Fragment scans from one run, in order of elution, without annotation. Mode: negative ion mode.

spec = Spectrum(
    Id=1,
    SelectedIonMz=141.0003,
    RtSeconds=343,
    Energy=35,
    data={141.0005: 60, 93.0333: 22, 85.9874: 12, 79.0241: 13, 74.9925: 100, 63.9612: 67}
)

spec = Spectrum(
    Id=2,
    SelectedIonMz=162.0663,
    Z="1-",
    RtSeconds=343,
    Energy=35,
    data={162.0666: 8, 140.9769: 3, 135.0554: 3, 121.0507: 14, 120.0555: 10, 118.0286: 4, 115.9195: 44, 82.0396: 3, 80.9156: 7, 78.9182: 3, 65.9973: 3, 65.0134: 4, 61.9871: 100, 56.9946: 7}
)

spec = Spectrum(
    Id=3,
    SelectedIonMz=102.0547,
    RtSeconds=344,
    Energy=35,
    data={102.0549: 100, 95.0035: 8, 82.9804: 6, 73.0283: 59, 61.9871: 65}
)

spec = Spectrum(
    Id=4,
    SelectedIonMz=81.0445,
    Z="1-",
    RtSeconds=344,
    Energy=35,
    data={81.0446: 100, 75.9838: 1, 65.0133: 20, 64.0180: 5}
)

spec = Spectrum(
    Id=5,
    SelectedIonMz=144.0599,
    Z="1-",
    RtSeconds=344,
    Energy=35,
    data={120.1361: 61, 118.0399: 83, 99.9243: 64, 72.0956: 71, 65.9972: 100}
)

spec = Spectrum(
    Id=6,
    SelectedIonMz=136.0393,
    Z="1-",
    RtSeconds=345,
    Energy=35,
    data={118.0401: 66, 113.9645: 49, 109.9410: 100, 109.0396: 64, 105.1365: 57, 65.0133: 59, 64.9691: 66, 63.9612: 49}
)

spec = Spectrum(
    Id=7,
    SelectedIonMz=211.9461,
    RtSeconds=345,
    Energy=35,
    data={156.0115: 19, 148.1122: 60, 146.0965: 38, 141.0005: 43, 136.0427: 25, 134.0270: 3, 93.0333: 4, 92.0493: 28, 64.9690: 100, 63.9612: 48, 61.9872: 3}
)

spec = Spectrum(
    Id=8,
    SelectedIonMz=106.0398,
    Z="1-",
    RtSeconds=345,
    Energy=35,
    data={106.0398: 100, 102.9972: 1, 78.0418: 1, 65.0133: 17, 64.0180: 11, 59.9952: 1}
)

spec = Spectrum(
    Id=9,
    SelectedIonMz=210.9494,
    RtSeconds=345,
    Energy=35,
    data={210.9493: 41, 156.0115: 9, 148.1122: 28, 146.0965: 16, 141.0005: 21, 136.0428: 9, 92.0493: 12, 64.9690: 45, 63.9612: 23, 62.9841: 3, 61.9871: 100}
)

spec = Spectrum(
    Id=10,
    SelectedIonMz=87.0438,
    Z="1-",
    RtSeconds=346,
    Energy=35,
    data={87.0439: 100, 78.7192: 5, 68.2023: 4, 63.4719: 4}
)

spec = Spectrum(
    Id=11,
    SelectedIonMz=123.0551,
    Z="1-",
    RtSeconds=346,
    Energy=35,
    data={123.0553: 78, 96.0441: 9, 82.0286: 30, 81.0446: 100, 64.9317: 8, 64.0181: 13, 58.0287: 14, 56.9945: 12}
)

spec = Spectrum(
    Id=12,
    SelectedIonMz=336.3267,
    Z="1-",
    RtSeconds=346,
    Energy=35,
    data={336.3273: 100, 318.8893: 3, 304.2574: 2, 274.8803: 4, 133.0128: 2, 112.0319: 2, 67.0728: 2, 61.9871: 4, 59.9416: 2, 58.0286: 6}
)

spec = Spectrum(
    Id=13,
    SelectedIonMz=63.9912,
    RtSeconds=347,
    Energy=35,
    data={63.9914: 100}
)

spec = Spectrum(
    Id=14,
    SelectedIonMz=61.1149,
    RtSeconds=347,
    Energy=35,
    data={60.9919: 100}
)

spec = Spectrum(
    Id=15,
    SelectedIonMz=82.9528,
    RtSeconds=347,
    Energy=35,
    data={82.9529: 100, 66.9580: 6}
)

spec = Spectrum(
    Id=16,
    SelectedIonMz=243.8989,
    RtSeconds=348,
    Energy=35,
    data={243.8991: 31, 197.9058: 25, 151.9124: 2, 61.9871: 100}
)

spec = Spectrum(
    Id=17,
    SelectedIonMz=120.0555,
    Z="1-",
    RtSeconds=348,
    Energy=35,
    data={120.0556: 100, 95.1076: 2, 79.0289: 4, 65.0132: 3, 61.9872: 20}
)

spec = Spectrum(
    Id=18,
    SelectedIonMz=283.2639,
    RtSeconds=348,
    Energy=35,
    data={283.2641: 100}
)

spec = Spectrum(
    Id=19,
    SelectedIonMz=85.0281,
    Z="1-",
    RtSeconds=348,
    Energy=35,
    data={85.0283: 100, 69.0094: 8, 68.9551: 63}
)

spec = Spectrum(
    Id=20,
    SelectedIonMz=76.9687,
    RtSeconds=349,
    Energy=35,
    data={76.9688: 100, 59.9840: 2, 59.9661: 3}
)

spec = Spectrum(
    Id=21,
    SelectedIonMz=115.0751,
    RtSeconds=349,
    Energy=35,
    data={115.0753: 100, 73.0394: 7, 71.0489: 10, 71.0124: 7, 69.9040: 6, 59.0126: 22}
)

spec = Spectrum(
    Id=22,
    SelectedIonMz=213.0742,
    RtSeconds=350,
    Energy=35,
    data={213.0780: 100, 157.0152: 2, 156.0116: 1, 149.1155: 13, 148.1121: 2, 147.0999: 7, 142.0041: 5, 141.0005: 4, 137.0463: 2, 136.0428: 3, 93.0527: 3, 92.0493: 3, 64.9690: 21, 63.9612: 10}
)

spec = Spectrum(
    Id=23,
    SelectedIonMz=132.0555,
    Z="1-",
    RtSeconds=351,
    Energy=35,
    data={132.0556: 89, 124.0444: 5, 123.0025: 6, 105.0446: 35, 92.9999: 11, 91.9215: 6, 91.0289: 100, 81.0445: 25, 77.0133: 7, 67.0289: 68, 65.9814: 5, 65.0132: 24, 64.0182: 5, 58.0359: 5}
)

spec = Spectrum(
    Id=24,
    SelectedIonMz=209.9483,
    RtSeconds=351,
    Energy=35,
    data={209.9484: 53, 156.0116: 2, 141.0005: 3, 61.9871: 100}
)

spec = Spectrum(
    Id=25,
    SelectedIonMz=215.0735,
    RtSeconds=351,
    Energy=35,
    data={215.0736: 100, 159.0107: 2, 149.1155: 12, 147.0999: 8, 144.0080: 5, 143.9997: 5, 142.9963: 4, 139.0418: 2, 138.0386: 3, 122.8929: 2, 93.0527: 4, 92.0493: 3, 66.9648: 21, 65.9570: 10}
)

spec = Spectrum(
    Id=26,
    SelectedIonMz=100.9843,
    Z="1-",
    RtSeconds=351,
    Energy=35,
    data={82.0517: 34, 79.0224: 37, 74.9926: 39, 67.9279: 31, 58.0286: 71, 56.9945: 100}
)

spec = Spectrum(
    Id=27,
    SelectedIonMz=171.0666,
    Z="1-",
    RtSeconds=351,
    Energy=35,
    data={171.0667: 100, 144.0557: 41, 130.0399: 24, 129.0448: 9, 127.1120: 9, 127.0755: 9, 106.0400: 11, 105.0446: 20, 96.9589: 26, 89.0133: 19, 81.0448: 10, 79.9562: 48, 65.0133: 39}
)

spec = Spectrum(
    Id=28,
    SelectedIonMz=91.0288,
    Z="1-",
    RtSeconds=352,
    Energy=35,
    data={91.0289: 100, 79.0929: 1, 75.9609: 3, 74.9895: 23, 65.0134: 2, 64.0181: 7, 59.9661: 4, 59.0126: 4, 58.9242: 1, 54.8944: 1, 50.0024: 27}
)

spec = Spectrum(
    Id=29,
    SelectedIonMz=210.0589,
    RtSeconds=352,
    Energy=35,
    data={210.0588: 4, 156.0115: 2, 141.0005: 3, 61.9871: 100}
)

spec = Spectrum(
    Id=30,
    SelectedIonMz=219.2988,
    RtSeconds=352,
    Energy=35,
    data={189.0392: 20, 145.0495: 58, 126.9763: 21, 113.0233: 27, 112.0154: 35, 101.0595: 29, 101.0231: 33, 87.0077: 21, 85.0282: 100, 83.0489: 49, 83.0126: 28, 79.9560: 22, 73.0281: 29, 61.9871: 35}
)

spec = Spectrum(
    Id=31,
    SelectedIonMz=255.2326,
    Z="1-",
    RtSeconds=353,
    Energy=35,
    data={255.2328: 100}
)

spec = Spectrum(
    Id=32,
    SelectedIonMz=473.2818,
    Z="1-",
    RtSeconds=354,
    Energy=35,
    data={473.2826: 100, 457.2499: 4, 288.6975: 1, 285.2830: 1, 205.1591: 8, 184.0699: 1, 156.9462: 1, 105.8582: 1, 104.1267: 1, 95.9745: 1, 73.0361: 1}
)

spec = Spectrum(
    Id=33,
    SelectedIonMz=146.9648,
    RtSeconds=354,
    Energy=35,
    data={61.9871: 100}
)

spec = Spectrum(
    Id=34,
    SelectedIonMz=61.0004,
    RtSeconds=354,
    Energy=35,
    data={60.9919: 100}
)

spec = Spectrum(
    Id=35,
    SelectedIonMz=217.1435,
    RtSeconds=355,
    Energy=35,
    data={188.8938: 86, 184.9797: 55, 145.0115: 82, 124.8902: 100, 91.9878: 52, 91.0512: 58, 85.8893: 56, 61.9872: 69}
)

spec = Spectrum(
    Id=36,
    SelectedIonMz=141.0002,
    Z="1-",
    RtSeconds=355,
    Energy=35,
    data={141.0006: 58, 126.8487: 12, 102.1158: 12, 93.0334: 13, 74.9926: 100, 71.0080: 11, 63.9612: 90}
)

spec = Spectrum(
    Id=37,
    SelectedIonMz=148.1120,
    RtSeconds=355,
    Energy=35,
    data={148.1121: 100, 146.0965: 75, 124.9234: 21, 106.0398: 32, 96.9468: 18, 92.0494: 59, 79.0654: 20, 65.0229: 18, 65.0133: 45, 61.9871: 46}
)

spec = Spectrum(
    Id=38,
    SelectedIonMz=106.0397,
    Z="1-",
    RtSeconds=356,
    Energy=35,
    data={106.0398: 100, 82.9152: 1, 79.0290: 1, 75.8917: 1, 65.0133: 13, 64.0180: 12, 59.9953: 1, 54.9445: 1, 53.9535: 1}
)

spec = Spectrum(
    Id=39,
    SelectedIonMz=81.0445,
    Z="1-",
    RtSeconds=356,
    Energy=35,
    data={81.0445: 100, 76.0454: 1, 65.0133: 20, 64.0180: 5}
)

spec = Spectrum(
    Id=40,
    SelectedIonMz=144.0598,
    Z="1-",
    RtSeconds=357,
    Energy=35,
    data={115.8520: 35, 99.9245: 100, 99.0664: 35, 88.9792: 39, 79.0542: 42, 65.0132: 38, 52.0722: 34}
)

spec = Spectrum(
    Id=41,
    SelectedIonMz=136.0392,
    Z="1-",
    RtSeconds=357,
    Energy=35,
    data={136.0391: 100, 89.9244: 49, 78.9577: 54, 65.0132: 39, 63.9611: 46, 61.9872: 53}
)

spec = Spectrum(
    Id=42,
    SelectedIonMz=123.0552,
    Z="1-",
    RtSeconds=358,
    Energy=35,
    data={123.0552: 100, 96.0442: 9, 95.0125: 9, 89.0068: 8, 82.0398: 11, 82.0286: 28, 81.0445: 96, 69.0572: 7, 65.0132: 10, 64.0181: 9, 58.0286: 21, 56.9945: 12}
)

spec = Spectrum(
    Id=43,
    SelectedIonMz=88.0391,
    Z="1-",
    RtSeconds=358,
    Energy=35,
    data={88.0391: 100, 82.0759: 23, 80.0990: 25, 66.9439: 24, 58.9349: 23}
)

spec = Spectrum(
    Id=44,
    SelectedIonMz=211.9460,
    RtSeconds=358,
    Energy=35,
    data={156.0116: 18, 148.1122: 59, 146.0965: 37, 141.0005: 41, 136.0427: 23, 134.0272: 3, 93.0332: 3, 92.0493: 27, 64.9690: 100, 63.9612: 43}
)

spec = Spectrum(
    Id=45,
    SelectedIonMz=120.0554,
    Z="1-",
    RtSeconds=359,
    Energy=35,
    data={120.0555: 100, 79.0289: 4, 72.9455: 2, 72.8900: 2, 65.9975: 2, 65.0132: 4, 63.0552: 2, 61.9871: 10}
)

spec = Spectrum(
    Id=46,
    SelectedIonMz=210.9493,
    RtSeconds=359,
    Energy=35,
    data={210.9494: 40, 156.0115: 15, 148.1122: 41, 146.0965: 28, 141.0005: 29, 136.0428: 16, 134.0270: 3, 93.0333: 2, 92.0493: 20, 64.9690: 68, 63.9612: 37, 62.9842: 2, 61.9871: 100}
)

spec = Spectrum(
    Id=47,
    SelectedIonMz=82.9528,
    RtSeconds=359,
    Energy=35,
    data={82.9529: 100, 66.9580: 5}
)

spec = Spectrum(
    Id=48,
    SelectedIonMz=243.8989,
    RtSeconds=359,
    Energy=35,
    data={243.8991: 27, 197.9059: 24, 151.9125: 2, 61.9871: 100}
)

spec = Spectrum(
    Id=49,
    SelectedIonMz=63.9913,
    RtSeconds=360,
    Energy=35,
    data={63.9914: 100, 63.9612: 1}
)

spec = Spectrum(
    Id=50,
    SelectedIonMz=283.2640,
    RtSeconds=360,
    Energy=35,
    data={283.2640: 100, 218.9241: 1}
)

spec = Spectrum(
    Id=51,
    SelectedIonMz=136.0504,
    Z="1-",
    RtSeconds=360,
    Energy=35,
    data={136.0507: 100, 109.9410: 41, 93.0333: 41, 79.0229: 49, 78.9879: 46, 78.9578: 40, 63.9613: 71, 56.0272: 39}
)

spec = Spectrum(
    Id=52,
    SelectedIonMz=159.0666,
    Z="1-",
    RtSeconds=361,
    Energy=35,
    data={159.0664: 31, 132.0555: 17, 131.0341: 8, 118.0399: 15, 115.0752: 8, 115.0385: 5, 113.0959: 7, 113.0231: 7, 106.0397: 15, 93.0527: 12, 78.9176: 100, 69.0334: 5, 65.0133: 17, 61.9871: 40}
)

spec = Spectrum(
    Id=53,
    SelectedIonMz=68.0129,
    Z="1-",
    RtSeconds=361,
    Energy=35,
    data={68.0129: 100, 66.4807: 1, 65.9973: 3, 65.3952: 1, 63.7444: 1, 60.4270: 1, 56.2039: 1, 50.0024: 33}
)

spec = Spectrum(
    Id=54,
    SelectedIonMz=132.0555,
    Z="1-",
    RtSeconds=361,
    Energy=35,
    data={132.0557: 79, 105.0445: 24, 91.0289: 100, 81.0446: 21, 77.0133: 13, 76.9298: 5, 67.0289: 73, 65.9347: 6, 65.0132: 19, 64.0180: 8, 50.0024: 6}
)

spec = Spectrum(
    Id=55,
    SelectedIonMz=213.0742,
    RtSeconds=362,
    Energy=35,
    data={213.0780: 100, 157.0152: 2, 156.0115: 2, 149.1155: 12, 147.0999: 8, 142.0041: 5, 141.0005: 4, 137.0462: 2, 136.0427: 3, 93.0527: 3, 92.0493: 3, 65.9684: 2, 64.9690: 20, 63.9612: 10}
)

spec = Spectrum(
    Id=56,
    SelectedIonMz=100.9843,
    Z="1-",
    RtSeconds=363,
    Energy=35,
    data={84.9500: 41, 74.9925: 63, 72.8921: 34, 72.8875: 32, 60.9919: 65, 58.0286: 65, 56.9945: 100}
)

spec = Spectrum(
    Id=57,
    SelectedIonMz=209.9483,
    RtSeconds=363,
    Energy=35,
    data={209.9485: 48, 156.0116: 5, 141.0005: 6, 61.9871: 100}
)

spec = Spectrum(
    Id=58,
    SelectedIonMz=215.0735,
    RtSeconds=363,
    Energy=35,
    data={215.0736: 100, 159.0108: 3, 149.1155: 13, 147.0998: 9, 144.0081: 4, 143.9997: 5, 142.9963: 3, 139.0420: 2, 138.0389: 3, 122.8930: 2, 93.0526: 4, 92.0493: 2, 66.9648: 24, 65.9570: 12}
)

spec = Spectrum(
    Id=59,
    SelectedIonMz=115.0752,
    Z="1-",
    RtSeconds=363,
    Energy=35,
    data={115.0752: 100, 73.0394: 9, 71.0489: 8, 71.0125: 6, 68.0772: 5, 59.0127: 22}
)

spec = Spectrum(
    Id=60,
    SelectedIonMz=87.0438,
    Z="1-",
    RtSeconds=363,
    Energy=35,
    data={87.0439: 100, 82.3545: 4, 62.4387: 3, 62.2202: 3, 59.4912: 3, 59.4893: 4, 56.1441: 4, 50.6238: 4}
)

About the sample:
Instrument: Q Exactive
Preparation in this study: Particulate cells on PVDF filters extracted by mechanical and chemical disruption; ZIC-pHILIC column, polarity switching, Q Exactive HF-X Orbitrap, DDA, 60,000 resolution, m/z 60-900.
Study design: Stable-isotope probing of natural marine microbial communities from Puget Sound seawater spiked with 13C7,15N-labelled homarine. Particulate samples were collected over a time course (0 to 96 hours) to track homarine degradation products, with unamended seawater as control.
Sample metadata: time: 6 hours; latitude and longitude as deposited: 48.15 N, 123.01 W; dose: 90 nM; treatment: 13C7,15N-labelled homarine; material: marine particulate matter on filter; setting: Puget Sound seawater, 8 m depth, summer; method: HILIC negative mode DDA
Study: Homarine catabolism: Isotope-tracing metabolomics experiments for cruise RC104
